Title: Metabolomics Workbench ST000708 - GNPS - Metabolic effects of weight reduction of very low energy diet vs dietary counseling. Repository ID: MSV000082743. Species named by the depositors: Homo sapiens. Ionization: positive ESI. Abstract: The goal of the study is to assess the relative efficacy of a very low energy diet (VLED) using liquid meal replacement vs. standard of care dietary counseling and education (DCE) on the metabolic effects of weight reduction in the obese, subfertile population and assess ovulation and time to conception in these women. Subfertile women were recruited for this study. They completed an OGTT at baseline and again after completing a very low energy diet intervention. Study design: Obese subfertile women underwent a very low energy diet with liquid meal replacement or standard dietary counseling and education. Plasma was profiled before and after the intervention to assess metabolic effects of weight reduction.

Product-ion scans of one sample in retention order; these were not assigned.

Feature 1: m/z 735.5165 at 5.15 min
main peaks, over 15% | 184.068, 514.456, 552.483, 624.401, 638.467, 654.401, 675.967, 676.453, 676.506, 677.556, 697.493, 697.531, 698.502, 705.514, 705.544
other peaks, up to 15% | 185.078, 444.246, 459.780, 639.449, 654.413, 675.994, 714.428

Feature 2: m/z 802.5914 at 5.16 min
main peaks, over 15% | 184.073, 784.585, 802.597

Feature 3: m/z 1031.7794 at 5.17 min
main peaks, over 15% | 1031.775
other peaks, up to 15% | 694.517, 971.446

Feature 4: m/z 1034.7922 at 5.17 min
main peaks, over 15% | 638.454, 697.534, 1034.803
other peaks, up to 15% | 514.457, 638.502, 665.480, 698.490, 698.516, 698.540, 873.461, 974.437

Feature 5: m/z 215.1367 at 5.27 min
main peaks, over 15% | 89.035, 113.951, 131.082, 131.959, 154.976, 173.127, 215.138
other peaks, up to 15% | 69.963, 71.941, 113.034, 127.084, 141.955, 156.070, 156.089, 173.093, 173.989, 174.010, 197.125, 198.136

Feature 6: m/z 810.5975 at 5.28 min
main peaks, over 15% | 184.072, 792.589, 810.593
other peaks, up to 15% | 725.549

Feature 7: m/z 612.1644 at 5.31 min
main peaks, over 15% | 223.063, 281.051, 297.082, 355.070, 595.137, 612.166
other peaks, up to 15% | 207.034, 265.023, 266.998, 299.063, 371.103, 373.092, 595.162

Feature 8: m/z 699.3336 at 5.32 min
main peaks, over 15% | 516.477, 640.458, 697.553
other peaks, up to 15% | 146.983, 184.065, 184.078, 488.514, 516.514, 601.491, 640.429, 640.516, 696.553

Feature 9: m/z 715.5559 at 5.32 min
main peaks, over 15% | 648.489, 656.448, 664.468, 707.569
other peaks, up to 15% | 184.071, 184.086, 494.488, 524.513, 540.490, 649.482, 697.557, 708.586

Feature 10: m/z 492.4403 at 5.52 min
main peaks, over 15% | 102.128, 251.048, 307.107, 363.170, 419.242, 429.363, 475.293, 475.319
other peaks, up to 15% | 100.110, 149.023, 307.114, 391.286, 429.387

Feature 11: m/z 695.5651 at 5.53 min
main peaks, over 15% | 512.499, 636.494, 695.565
other peaks, up to 15% | 482.517, 580.550

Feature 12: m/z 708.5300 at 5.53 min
main peaks, over 15% | 708.537
other peaks, up to 15% | 184.075, 280.262, 310.323, 488.481, 488.493, 506.493, 506.528, 649.460, 649.506, 668.426

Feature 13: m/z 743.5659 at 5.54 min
main peaks, over 15% | 684.486, 743.558
other peaks, up to 15% | 184.073, 185.075, 538.508, 559.482, 560.497, 711.563

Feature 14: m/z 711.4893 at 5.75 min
main peaks, over 15% | 528.447, 528.477, 528.532, 652.461, 652.491, 652.524, 711.495
other peaks, up to 15% | 59.069, 184.071, 528.514, 570.461, 652.351, 703.559

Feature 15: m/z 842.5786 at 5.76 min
main peaks, over 15% | 842.586
other peaks, up to 15% | 59.062, 59.065, 86.103, 184.071, 320.967, 502.312, 518.318, 725.536, 758.544, 759.547, 784.542, 784.561, 784.583, 824.604

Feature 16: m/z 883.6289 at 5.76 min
main peaks, over 15% | 604.533, 720.426, 823.523, 883.639
other peaks, up to 15% | 304.021, 605.542, 606.530, 606.562, 764.443, 823.478

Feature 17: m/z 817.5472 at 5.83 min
main peaks, over 15% | 179.104, 184.072, 219.174, 519.268, 757.491
other peaks, up to 15% | 179.128, 519.247, 744.445, 744.464, 759.590, 782.505

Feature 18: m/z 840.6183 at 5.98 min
main peaks, over 15% | 184.072, 782.565
other peaks, up to 15% | 822.642

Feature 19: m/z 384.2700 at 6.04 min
main peaks, over 15% | 162.947, 375.267, 384.272
other peaks, up to 15% | 81.073, 91.058, 118.920, 147.115, 157.094, 184.073, 193.099, 222.025, 233.186, 240.022, 262.250, 262.267, 288.935, 292.299, 320.222, 322.236, 324.001, 367.272, 375.770

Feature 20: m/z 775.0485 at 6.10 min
main peaks, over 15% | 522.511, 775.056
other peaks, up to 15% | 184.075, 478.319, 478.336, 550.318, 623.500, 640.416

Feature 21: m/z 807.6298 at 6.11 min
main peaks, over 15% | 184.073, 185.076, 804.997
other peaks, up to 15% | 125.000

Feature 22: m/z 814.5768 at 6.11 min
main peaks, over 15% | 629.545, 814.566
other peaks, up to 15% | 184.073, 185.078, 479.343, 550.320, 625.523, 673.505, 673.537, 755.490, 755.519, 756.573, 806.553, 806.584, 807.585, 811.962

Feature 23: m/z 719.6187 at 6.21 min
main peaks, over 15% | 184.073, 185.076
other peaks, up to 15% | 186.077, 701.585

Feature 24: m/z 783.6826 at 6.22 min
main peaks, over 15% | 184.072, 185.074, 781.073
other peaks, up to 15% | 86.098, 124.999, 184.857, 184.962, 497.340

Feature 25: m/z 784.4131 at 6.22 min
main peaks, over 15% | 184.073, 185.076, 186.077
other peaks, up to 15% | 125.000, 782.070

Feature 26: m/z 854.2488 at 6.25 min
main peaks, over 15% | 373.096, 374.104, 795.489, 818.172, 819.209, 854.241
other peaks, up to 15% | 184.068, 184.082, 223.075, 372.094, 375.091, 447.111, 671.503, 671.519, 836.575, 836.596

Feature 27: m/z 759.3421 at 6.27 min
main peaks, over 15% | 184.073, 185.075, 757.151
other peaks, up to 15% | 86.098, 125.000, 184.963, 497.343

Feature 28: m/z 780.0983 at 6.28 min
main peaks, over 15% | 575.503, 597.485, 721.476
other peaks, up to 15% | 146.982, 184.072, 778.056

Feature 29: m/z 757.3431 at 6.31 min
main peaks, over 15% | 184.072
other peaks, up to 15% | 124.999, 185.077

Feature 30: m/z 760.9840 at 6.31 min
main peaks, over 15% | 184.073, 185.076
other peaks, up to 15% | 124.999, 186.077

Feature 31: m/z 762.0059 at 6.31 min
main peaks, over 15% | 184.072, 185.074, 186.078
other peaks, up to 15% | 124.998, 187.079, 759.148

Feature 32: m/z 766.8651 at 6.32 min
main peaks, over 15% | 184.072, 625.517, 758.566
other peaks, up to 15% | 581.550

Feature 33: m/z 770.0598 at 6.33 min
main peaks, over 15% | 184.073, 580.535, 581.539, 722.473, 758.571, 759.575, 770.059
other peaks, up to 15% | 502.332, 575.496, 576.497, 579.531, 597.464, 597.492, 721.497, 752.577

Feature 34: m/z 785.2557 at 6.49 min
main peaks, over 15% | 184.073, 185.076, 783.084
other peaks, up to 15% | 125.000

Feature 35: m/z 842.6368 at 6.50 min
main peaks, over 15% | 784.584, 842.631
other peaks, up to 15% | 184.073

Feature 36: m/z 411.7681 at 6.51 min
main peaks, over 15% | 319.194, 345.211, 411.769
other peaks, up to 15% | 163.015, 295.196, 321.211

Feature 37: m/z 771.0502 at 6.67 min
main peaks, over 15% | 184.073, 185.076
other peaks, up to 15% | 186.077, 723.499, 760.578, 771.058

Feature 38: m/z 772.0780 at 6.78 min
main peaks, over 15% | 184.074, 760.582, 761.588
other peaks, up to 15% | 185.077, 723.488, 724.494, 772.073

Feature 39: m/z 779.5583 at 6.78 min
main peaks, over 15% | 779.563
other peaks, up to 15% | 184.077, 478.331, 479.321, 504.347, 504.389, 505.357, 523.323, 577.517, 596.539, 607.565, 607.616, 638.432, 638.561, 640.290, 651.437, 651.474, 651.951, 666.263, 720.532, 739.488, 777.063

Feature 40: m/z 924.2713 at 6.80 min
main peaks, over 15% | 355.071, 371.099, 429.091, 889.234, 924.267
other peaks, up to 15% | 207.029, 221.084, 223.065, 267.000, 281.055, 297.085, 341.017, 415.043, 429.124, 445.122, 463.137, 503.113, 519.121, 651.138, 842.600

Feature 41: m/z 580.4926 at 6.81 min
main peaks, over 15% | 275.164, 293.175, 517.465, 563.466, 580.500
other peaks, up to 15% | 149.096, 229.158, 247.167, 257.153, 545.460

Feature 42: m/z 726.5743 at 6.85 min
main peaks, over 15% | 337.275, 390.278, 585.522
other peaks, up to 15% | 363.290, 364.262, 460.284

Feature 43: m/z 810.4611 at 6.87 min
main peaks, over 15% | 184.073, 808.016
other peaks, up to 15% | 86.098, 125.000, 184.858, 184.963, 185.067, 185.169, 524.372, 526.330

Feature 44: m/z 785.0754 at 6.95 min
main peaks, over 15% | 184.072, 185.079, 785.073

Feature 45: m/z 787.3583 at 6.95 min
main peaks, over 15% | 184.073, 185.075, 785.092
other peaks, up to 15% | 124.999, 184.962

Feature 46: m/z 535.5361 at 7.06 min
main peaks, over 15% | 264.269, 265.272, 535.529
other peaks, up to 15% | 252.270, 253.273, 282.279, 283.283, 505.517, 517.519

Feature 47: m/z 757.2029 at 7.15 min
main peaks, over 15% | 184.073, 739.629
other peaks, up to 15% | 576.561, 616.517

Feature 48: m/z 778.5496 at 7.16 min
main peaks, over 15% | 385.275, 386.277, 387.280, 389.303, 390.276, 392.293, 393.294, 394.298, 637.547
other peaks, up to 15% | 760.559

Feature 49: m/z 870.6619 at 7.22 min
main peaks, over 15% | 812.617
other peaks, up to 15% | 184.072

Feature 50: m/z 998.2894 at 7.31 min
main peaks, over 15% | 355.070, 371.097, 429.090, 503.112, 998.294
other peaks, up to 15% | 266.998, 281.050, 341.012, 371.141, 415.045, 429.075, 445.098, 445.128, 856.563, 963.232, 963.275

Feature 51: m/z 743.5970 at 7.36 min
main peaks, over 15% | 584.577, 602.584, 743.600
other peaks, up to 15% | 184.072, 552.512, 580.533, 682.537, 700.469, 700.500, 725.586, 725.616

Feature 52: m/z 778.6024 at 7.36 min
main peaks, over 15% | 361.274, 387.289, 392.292, 637.552
other peaks, up to 15% | 418.308, 510.298

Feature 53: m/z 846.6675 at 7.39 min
main peaks, over 15% | 184.072, 788.616

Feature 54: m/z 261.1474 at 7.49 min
main peaks, over 15% | 98.975, 99.981, 140.003, 141.003, 158.996, 159.029, 189.127, 201.057, 201.103
other peaks, up to 15% | 140.017, 141.042, 159.019, 159.996, 160.035

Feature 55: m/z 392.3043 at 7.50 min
main peaks, over 15% | 149.023, 150.026
other peaks, up to 15% | 167.034, 168.037, 280.164

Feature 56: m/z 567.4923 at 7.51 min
main peaks, over 15% | 285.242, 549.487, 549.550
other peaks, up to 15% | 236.235, 285.279, 311.261, 313.268, 339.288, 549.526

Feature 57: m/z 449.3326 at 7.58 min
main peaks, over 15% | 59.062, 410.312, 419.313, 419.341, 419.818
other peaks, up to 15% | 162.942, 173.153, 222.018, 262.247, 262.267, 404.307, 416.143

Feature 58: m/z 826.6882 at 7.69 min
main peaks, over 15% | 184.073, 628.602, 646.612, 808.657
other peaks, up to 15% | 185.076, 264.266, 616.600, 630.631, 664.621

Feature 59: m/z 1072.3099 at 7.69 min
main peaks, over 15% | 355.068, 1072.304
other peaks, up to 15% | 221.084, 223.065, 267.001, 281.050, 297.084, 341.018, 371.102, 429.090, 445.119, 503.103, 519.138, 577.131, 799.175, 815.210, 1021.266, 1037.268

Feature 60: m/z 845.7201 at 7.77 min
main peaks, over 15% | 184.073, 787.666, 845.715

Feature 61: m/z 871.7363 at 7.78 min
main peaks, over 15% | 813.679
other peaks, up to 15% | 184.072, 812.565, 871.737

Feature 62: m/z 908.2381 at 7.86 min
main peaks, over 15% | 355.071, 371.101, 908.235
other peaks, up to 15% | 207.033, 223.063, 266.999, 281.050, 297.084, 341.018, 429.088, 445.121, 490.355, 503.108, 519.139, 521.121, 850.670

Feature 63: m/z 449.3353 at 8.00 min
main peaks, over 15% | 59.061, 59.069, 345.012, 420.307, 449.334
other peaks, up to 15% | 59.091, 209.052, 322.220, 419.800, 433.091
